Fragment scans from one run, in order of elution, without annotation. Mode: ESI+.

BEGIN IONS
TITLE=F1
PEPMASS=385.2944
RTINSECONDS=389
385.290 999
363.222 147
359.005 147
348.281 176
316.212 187
312.292 169
293.137 180
292.333 173
272.731 198
227.040 213
212.986 191
189.044 162
188.038 154
183.071 191
183.028 154
116.110 143
107.084 143
68.986 224
END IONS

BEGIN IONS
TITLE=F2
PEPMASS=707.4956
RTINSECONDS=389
707.490 999
701.841 41
624.597 33
561.646 37
544.533 33
529.460 34
452.883 43
451.427 41
441.870 37
390.308 37
384.986 40
377.161 35
372.817 34
297.924 38
212.922 40
206.861 35
163.143 37
87.046 32
END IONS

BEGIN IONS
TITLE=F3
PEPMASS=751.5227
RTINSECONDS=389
751.513 999
745.909 58
709.372 124
669.169 86
543.196 58
539.182 65
471.799 65
432.026 55
401.181 55
398.176 61
341.153 54
330.253 72
276.068 55
251.092 72
224.132 65
183.055 69
147.080 65
120.986 55
END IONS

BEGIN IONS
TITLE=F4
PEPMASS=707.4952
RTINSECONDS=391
707.490 999
705.759 34
702.569 37
682.524 35
624.069 39
612.503 33
591.437 39
586.814 43
547.770 40
462.224 39
437.255 38
423.278 48
402.361 39
372.045 42
350.886 35
342.883 36
316.102 40
309.205 43
END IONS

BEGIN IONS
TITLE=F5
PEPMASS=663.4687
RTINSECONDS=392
663.463 999
599.124 23
575.681 18
546.355 18
505.550 20
495.265 18
482.258 21
481.267 20
380.679 19
334.134 18
313.137 18
309.208 35
308.826 21
288.964 28
266.125 22
256.878 22
254.917 18
182.988 19
END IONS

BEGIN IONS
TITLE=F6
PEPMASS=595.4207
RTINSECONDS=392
593.341 146
592.299 130
411.165 130
349.176 168
343.178 168
313.175 149
311.262 152
310.204 254
309.202 999
308.159 143
305.909 146
272.143 146
221.153 187
212.925 133
201.003 162
200.952 140
149.144 178
133.123 146
END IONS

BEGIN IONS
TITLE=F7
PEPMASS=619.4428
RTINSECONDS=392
619.436 999
599.441 21
591.466 24
494.525 20
476.162 22
437.231 48
432.006 24
430.303 19
424.964 19
407.810 23
374.190 23
348.192 19
337.150 25
334.182 20
273.116 19
249.889 20
214.919 21
142.910 23
END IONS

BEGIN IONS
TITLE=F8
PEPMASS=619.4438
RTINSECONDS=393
619.437 999
572.371 15
568.606 15
556.718 15
555.868 13
542.751 14
513.006 15
487.372 19
475.255 14
461.450 13
461.163 16
437.244 19
373.882 16
369.894 13
309.197 21
286.011 14
271.149 14
246.928 15
END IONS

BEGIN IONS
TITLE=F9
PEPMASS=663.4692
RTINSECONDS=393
663.463 999
495.267 239
439.238 114
393.894 96
385.815 91
383.153 82
377.180 98
366.869 109
350.275 136
327.927 98
252.947 98
238.073 98
230.925 94
199.190 138
159.117 94
156.047 82
107.969 109
96.929 103
END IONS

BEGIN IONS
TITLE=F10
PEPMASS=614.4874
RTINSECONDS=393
520.930 403
437.230 440
362.824 467
341.212 403
319.195 412
301.143 394
283.170 403
281.040 522
276.878 467
243.068 403
186.081 403
177.106 403
173.132 403
133.083 999
115.068 477
105.071 513
102.089 467
49.014 394
END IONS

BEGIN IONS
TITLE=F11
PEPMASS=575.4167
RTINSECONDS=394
575.409 999
573.295 15
547.355 16
507.225 18
471.392 16
467.227 16
417.163 15
394.211 17
393.203 38
380.877 18
380.224 15
377.122 17
343.244 17
325.082 16
308.833 16
183.980 16
177.056 16
107.965 16
END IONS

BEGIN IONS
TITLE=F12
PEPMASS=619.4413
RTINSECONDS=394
619.439 999
612.739 50
558.560 41
548.208 52
534.643 43
528.430 42
486.919 41
438.275 42
437.255 68
437.231 85
434.060 45
431.352 41
335.121 42
309.218 46
301.144 40
222.899 40
177.215 42
173.082 41
END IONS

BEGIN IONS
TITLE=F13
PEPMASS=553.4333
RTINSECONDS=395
551.634 251
551.321 271
506.879 258
450.936 245
433.177 278
429.407 298
380.834 232
283.173 311
280.797 245
260.129 271
255.260 324
216.890 351
183.119 245
175.094 251
168.941 318
148.939 324
133.086 999
119.960 278
END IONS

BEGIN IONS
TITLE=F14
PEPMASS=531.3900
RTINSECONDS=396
531.384 999
512.397 26
470.904 26
466.280 25
426.854 25
401.746 26
375.269 26
356.178 24
351.195 28
349.177 26
285.132 25
276.123 24
211.869 25
194.831 26
180.120 32
157.048 31
134.982 25
134.089 28
END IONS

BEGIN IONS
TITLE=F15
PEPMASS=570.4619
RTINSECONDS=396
554.573 415
434.752 445
376.187 435
369.848 465
368.345 633
357.080 475
355.832 406
312.293 504
311.315 495
311.286 663
310.211 435
310.198 495
309.186 999
283.200 415
259.173 633
221.132 396
175.102 376
104.089 435
END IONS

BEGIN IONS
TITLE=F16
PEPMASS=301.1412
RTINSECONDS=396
299.237 542
299.151 436
273.138 680
250.815 446
243.097 446
243.089 999
237.143 712
212.228 446
211.142 510
206.889 436
199.906 521
198.140 500
190.074 489
189.044 457
185.896 500
174.925 500
161.064 436
109.970 425
END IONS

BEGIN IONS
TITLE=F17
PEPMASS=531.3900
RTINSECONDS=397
531.385 999
518.972 21
515.850 21
483.027 22
452.824 20
417.464 20
349.171 34
340.745 19
324.842 20
310.918 19
309.211 22
291.075 21
257.274 25
251.174 20
250.916 21
204.996 19
171.012 19
157.021 24
END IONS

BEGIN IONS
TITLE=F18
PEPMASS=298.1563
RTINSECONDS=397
242.094 999
222.009 472
199.058 856
198.076 461
195.071 560
171.067 648
170.053 538
168.086 472
167.077 604
144.059 626
136.044 637
131.071 483
123.115 461
123.082 483
118.075 538
108.046 494
107.049 538
106.140 604
END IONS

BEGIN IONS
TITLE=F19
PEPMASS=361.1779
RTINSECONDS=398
358.345 242
358.232 301
319.039 295
279.221 231
255.069 285
241.117 199
240.922 252
213.166 220
189.164 226
189.125 199
187.059 242
173.119 290
162.970 226
147.996 236
135.925 252
133.063 999
108.104 349
105.069 193
END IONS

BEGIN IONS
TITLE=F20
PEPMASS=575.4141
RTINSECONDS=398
575.411 999
572.509 290
533.393 304
507.754 326
452.053 311
444.451 297
440.252 297
417.241 282
315.190 275
310.202 536
301.136 275
278.135 326
275.915 290
271.060 297
231.031 304
191.184 297
161.897 304
123.102 304
END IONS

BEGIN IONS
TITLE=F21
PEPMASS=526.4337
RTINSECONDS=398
506.965 596
488.146 538
455.152 519
448.295 538
442.124 730
414.400 672
345.212 826
323.219 519
323.037 653
311.275 557
271.123 768
232.179 653
219.961 807
202.119 519
186.893 692
182.097 980
133.084 999
129.986 615
END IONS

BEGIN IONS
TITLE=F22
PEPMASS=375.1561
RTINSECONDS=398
372.310 275
357.268 181
357.193 246
356.028 152
340.319 217
337.128 246
331.208 188
326.103 376
272.892 246
193.880 261
177.154 420
171.114 340
171.036 188
142.076 999
141.071 224
130.998 319
111.115 268
104.999 427
END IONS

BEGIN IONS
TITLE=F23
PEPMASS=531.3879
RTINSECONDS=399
531.383 999
529.366 118
529.323 91
445.295 94
441.791 91
418.128 87
403.748 123
327.819 87
320.933 106
319.939 113
319.228 89
293.246 91
257.082 123
216.185 96
173.088 113
172.870 104
107.051 96
50.906 106
END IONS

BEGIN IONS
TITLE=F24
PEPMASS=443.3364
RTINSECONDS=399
443.331 999
425.942 70
423.304 70
411.201 64
369.829 57
367.838 52
367.651 67
334.306 87
332.841 54
314.240 62
286.031 52
272.251 69
224.018 57
215.071 56
164.996 54
146.101 72
123.062 60
93.053 60
END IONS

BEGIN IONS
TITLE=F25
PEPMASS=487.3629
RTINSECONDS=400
487.359 999
445.362 60
425.330 64
393.835 64
391.213 60
380.271 78
372.245 60
326.232 66
306.843 67
298.267 58
277.090 67
255.136 71
250.169 60
190.885 64
187.152 74
182.936 74
151.146 71
144.095 64
END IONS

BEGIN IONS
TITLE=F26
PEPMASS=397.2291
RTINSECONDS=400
370.215 999
368.361 245
283.111 245
255.111 338
253.097 328
249.933 301
243.122 240
240.093 370
221.148 245
207.119 245
195.093 250
193.102 240
192.089 278
179.084 541
178.077 537
129.069 726
128.062 620
105.072 236
END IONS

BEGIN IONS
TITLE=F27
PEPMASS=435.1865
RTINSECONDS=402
433.281 726
433.181 599
391.292 545
389.266 781
328.909 999
319.114 726
317.931 636
311.304 618
307.118 636
286.886 581
267.194 599
264.893 799
245.114 854
219.846 999
219.056 599
216.129 672
193.118 745
153.850 599
END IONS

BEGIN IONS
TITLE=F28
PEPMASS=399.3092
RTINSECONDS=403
399.304 999
397.350 83
386.143 92
380.224 105
361.233 97
351.218 97
233.166 99
217.110 94
215.085 97
189.112 105
176.020 101
175.010 92
164.143 81
146.002 101
134.066 86
125.073 116
109.099 90
95.080 108
END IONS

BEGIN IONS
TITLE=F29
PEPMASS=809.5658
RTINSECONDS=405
809.562 999
807.999 164
807.598 203
636.676 193
627.434 169
594.781 164
546.722 159
540.096 198
502.961 164
456.792 154
441.384 208
355.085 198
352.846 241
338.064 159
329.945 183
265.969 212
101.002 275
67.933 212
END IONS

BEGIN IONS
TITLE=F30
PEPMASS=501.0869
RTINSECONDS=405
499.401 795
414.265 877
397.171 958
344.292 714
343.834 979
309.215 999
287.024 673
274.146 856
271.221 754
264.228 918
222.103 673
184.885 714
147.865 754
146.101 795
136.927 714
121.100 979
110.043 918
109.068 897
END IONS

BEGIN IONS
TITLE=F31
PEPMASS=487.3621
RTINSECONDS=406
485.330 711
454.205 660
356.204 999
341.240 762
331.871 643
327.190 694
313.661 627
289.796 627
275.789 627
233.087 745
230.865 627
203.142 711
162.929 711
159.108 627
136.985 694
136.055 728
133.095 627
98.962 813
END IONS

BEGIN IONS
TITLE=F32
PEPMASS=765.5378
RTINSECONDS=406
765.531 999
763.481 73
607.164 76
574.153 66
542.142 73
496.359 71
467.338 66
435.180 78
385.200 81
372.202 78
309.214 71
237.029 76
221.140 68
211.125 75
198.987 96
193.101 71
177.019 73
96.915 66
END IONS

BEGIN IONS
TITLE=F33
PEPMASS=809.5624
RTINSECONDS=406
809.565 999
758.572 376
654.620 578
630.219 330
564.762 312
516.310 412
498.872 330
484.677 321
481.400 367
471.253 358
468.323 367
461.227 376
367.238 431
331.204 348
319.184 403
303.861 339
213.116 312
197.122 422
END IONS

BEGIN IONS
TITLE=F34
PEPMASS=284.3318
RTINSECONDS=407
284.331 999
269.202 303
268.174 266
248.133 354
240.165 278
238.878 278
230.886 266
226.974 253
212.135 259
211.131 240
210.124 234
199.142 234
186.121 285
186.086 303
185.126 234
184.117 297
172.096 291
114.989 259
END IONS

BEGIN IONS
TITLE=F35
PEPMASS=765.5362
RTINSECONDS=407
763.519 826
742.617 749
721.357 730
581.314 749
578.630 749
547.327 730
501.257 787
461.090 865
439.333 768
383.822 692
333.199 922
315.186 922
284.823 692
258.834 999
224.883 865
156.948 999
134.153 807
116.104 903
END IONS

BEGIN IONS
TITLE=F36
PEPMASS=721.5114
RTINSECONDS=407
721.501 999
718.404 64
698.369 58
623.163 56
574.644 61
559.698 58
538.201 64
525.296 61
510.803 58
481.776 73
406.797 79
405.329 59
382.844 65
368.353 61
358.276 58
275.185 73
160.154 73
133.981 61
END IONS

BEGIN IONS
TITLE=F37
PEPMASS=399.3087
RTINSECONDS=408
399.308 999
385.325 236
332.107 236
322.217 291
309.182 222
305.209 291
291.122 270
290.878 257
267.142 257
251.928 326
191.074 278
183.111 229
179.939 250
132.080 278
120.053 270
115.094 257
112.061 291
109.099 229
END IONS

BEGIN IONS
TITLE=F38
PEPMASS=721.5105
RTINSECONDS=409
721.500 999
719.183 61
675.645 50
671.647 61
657.695 58
637.380 54
606.365 52
588.265 73
575.780 61
523.290 52
474.287 52
442.179 56
402.984 75
355.273 56
344.846 60
285.176 65
280.063 50
218.870 53
END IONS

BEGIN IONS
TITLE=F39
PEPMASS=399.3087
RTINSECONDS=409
396.351 568
383.265 638
382.393 620
348.240 620
325.815 655
294.143 517
291.167 655
261.257 655
231.152 758
224.113 638
205.172 723
202.164 809
186.896 638
154.962 706
149.929 809
149.131 638
141.107 896
50.066 999
END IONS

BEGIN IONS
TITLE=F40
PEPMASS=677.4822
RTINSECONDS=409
677.477 999
674.378 42
632.115 36
605.650 38
596.223 42
589.932 58
512.275 52
462.446 46
455.193 43
441.296 34
415.372 35
348.299 38
324.178 34
316.112 51
297.717 33
297.120 40
161.130 37
145.112 38
END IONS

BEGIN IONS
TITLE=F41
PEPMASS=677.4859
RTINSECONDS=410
677.477 999
651.218 37
570.421 34
551.700 33
523.814 31
492.677 32
489.321 37
481.253 31
473.902 41
390.170 43
372.802 31
339.153 33
327.733 33
325.140 30
317.186 30
267.259 34
161.014 35
138.907 30
END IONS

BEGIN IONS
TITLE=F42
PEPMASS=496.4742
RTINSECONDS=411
397.398 392
396.383 733
356.353 311
339.328 999
311.292 363
306.857 296
302.088 303
286.209 318
237.999 429
220.883 296
212.127 407
206.907 318
184.158 392
178.080 266
166.154 296
128.105 370
102.095 274
101.062 340
END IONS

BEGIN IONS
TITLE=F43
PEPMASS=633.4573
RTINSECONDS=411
633.452 999
631.795 34
630.255 32
617.563 32
569.394 35
447.339 30
445.463 46
440.236 32
438.367 34
437.232 37
400.001 30
362.956 31
344.972 35
328.829 31
303.047 47
237.109 38
199.122 31
114.838 31
END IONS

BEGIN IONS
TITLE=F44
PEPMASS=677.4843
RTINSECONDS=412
677.477 999
675.496 67
675.393 65
674.398 74
655.446 63
634.033 63
612.282 62
577.191 63
489.924 63
481.253 62
451.207 65
444.086 67
390.780 63
357.219 84
353.205 77
274.773 60
156.951 65
150.928 73
END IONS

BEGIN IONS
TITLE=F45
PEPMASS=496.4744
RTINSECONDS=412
494.273 327
493.243 353
483.316 370
397.374 379
396.383 999
340.341 603
304.879 379
258.898 336
200.115 542
194.121 362
175.144 439
156.944 293
151.148 422
132.985 344
129.112 482
109.095 310
99.100 422
97.062 413
END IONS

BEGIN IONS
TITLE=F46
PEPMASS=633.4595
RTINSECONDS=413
633.453 999
628.717 30
620.886 26
612.498 31
553.038 27
509.815 39
483.679 33
483.526 33
438.242 38
437.230 42
426.225 37
349.728 32
309.183 27
244.880 27
194.088 30
186.804 29
182.001 28
147.087 26
END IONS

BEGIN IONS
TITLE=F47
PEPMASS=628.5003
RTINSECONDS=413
589.429 647
583.482 684
571.457 647
497.149 740
437.238 666
391.075 666
389.180 666
356.836 703
305.801 647
293.191 666
286.108 684
273.988 759
258.796 999
226.950 740
200.169 629
177.113 721
164.914 703
133.083 721
END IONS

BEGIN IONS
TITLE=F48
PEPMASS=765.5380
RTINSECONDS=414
763.433 527
763.323 617
761.389 563
663.604 509
644.051 545
554.738 490
534.915 672
488.203 527
451.186 509
431.844 636
402.373 999
349.836 727
338.793 781
329.259 890
226.944 545
220.940 581
219.059 527
158.995 999
END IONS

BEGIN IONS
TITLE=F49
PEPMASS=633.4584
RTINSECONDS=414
631.436 696
593.380 625
574.560 731
505.045 696
454.215 749
435.272 625
415.134 999
369.195 839
279.225 839
275.087 696
273.173 892
226.959 696
223.081 660
191.025 821
186.010 749
179.065 642
141.119 839
118.974 875
END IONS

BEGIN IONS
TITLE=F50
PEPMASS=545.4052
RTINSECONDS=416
545.399 999
543.127 24
536.100 34
533.825 29
505.573 30
503.293 27
501.946 27
487.430 24
478.011 29
420.219 31
349.179 102
347.161 27
274.846 25
224.827 30
213.117 25
210.129 25
205.084 26
200.146 27
END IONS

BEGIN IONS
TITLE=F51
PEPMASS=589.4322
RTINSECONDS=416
589.427 999
587.504 81
586.385 131
547.408 115
503.378 100
487.329 128
470.400 81
458.117 89
420.770 102
393.219 126
380.245 96
264.731 100
253.866 89
251.932 104
250.138 85
226.118 81
225.059 96
122.064 85
END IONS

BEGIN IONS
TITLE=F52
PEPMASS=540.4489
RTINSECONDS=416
489.321 711
470.240 711
469.217 728
433.381 863
400.205 779
347.187 931
298.196 965
239.140 762
227.836 813
195.127 796
151.149 830
146.188 948
144.028 847
133.084 999
131.071 762
125.062 931
117.071 863
80.077 728
END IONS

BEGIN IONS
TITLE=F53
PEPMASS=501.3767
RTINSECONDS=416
501.375 999
499.389 57
467.107 60
459.272 70
456.330 56
423.297 59
406.268 54
319.911 59
305.158 60
294.717 57
284.257 60
252.087 70
240.842 54
214.159 60
184.886 60
136.918 54
129.993 63
109.064 64
END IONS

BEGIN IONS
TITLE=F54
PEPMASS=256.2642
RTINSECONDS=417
237.870 683
228.142 999
222.941 699
212.243 915
212.136 816
211.102 799
198.093 733
196.115 716
196.078 882
194.091 816
189.011 882
186.124 965
173.106 649
158.153 882
142.023 849
116.946 915
116.104 749
102.091 915
END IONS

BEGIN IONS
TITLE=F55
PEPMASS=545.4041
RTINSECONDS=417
545.400 999
543.345 77
542.737 66
517.443 57
503.328 57
471.220 76
455.972 73
454.876 57
438.242 76
383.332 79
359.035 72
349.191 60
326.063 59
273.145 69
253.087 67
236.818 72
160.051 66
118.092 70
END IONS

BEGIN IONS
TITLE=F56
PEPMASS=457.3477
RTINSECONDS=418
457.345 999
455.530 78
455.322 87
386.241 70
332.318 83
305.241 70
295.339 104
284.156 78
272.179 70
256.067 72
255.060 87
172.003 72
161.138 89
160.997 78
128.004 68
105.071 82
67.961 76
58.077 68
END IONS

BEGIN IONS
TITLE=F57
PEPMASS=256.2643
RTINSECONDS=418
226.143 884
213.105 737
210.129 671
193.105 688
185.113 639
184.109 737
170.091 737
169.986 671
167.833 639
165.129 704
156.894 999
156.079 835
143.080 737
121.063 786
120.901 639
117.067 819
102.087 671
100.076 803
END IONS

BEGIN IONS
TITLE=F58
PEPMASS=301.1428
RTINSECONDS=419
299.224 999
274.143 435
269.202 435
242.190 356
216.940 386
212.240 406
212.142 386
210.091 406
197.080 544
166.018 435
160.106 376
159.112 386
133.075 514
130.077 603
119.154 356
107.075 475
91.050 504
90.976 455
END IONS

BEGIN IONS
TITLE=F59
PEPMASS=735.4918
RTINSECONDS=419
735.482 999
716.411 177
691.445 185
663.507 224
539.172 233
527.040 177
450.087 172
435.205 190
405.225 198
369.352 181
325.014 177
311.287 263
298.034 172
280.810 185
273.112 168
231.207 185
128.949 177
123.117 185
END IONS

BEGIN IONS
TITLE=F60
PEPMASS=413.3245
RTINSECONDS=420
413.323 999
411.306 65
409.930 77
373.228 77
345.160 67
338.072 50
311.206 69
298.037 59
288.142 101
238.159 80
236.133 73
225.746 50
197.102 71
183.106 96
147.096 71
144.075 113
136.118 77
76.955 67
END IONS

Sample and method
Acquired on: maXis
Run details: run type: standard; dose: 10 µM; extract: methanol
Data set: NIH Pharmacologically Active Library
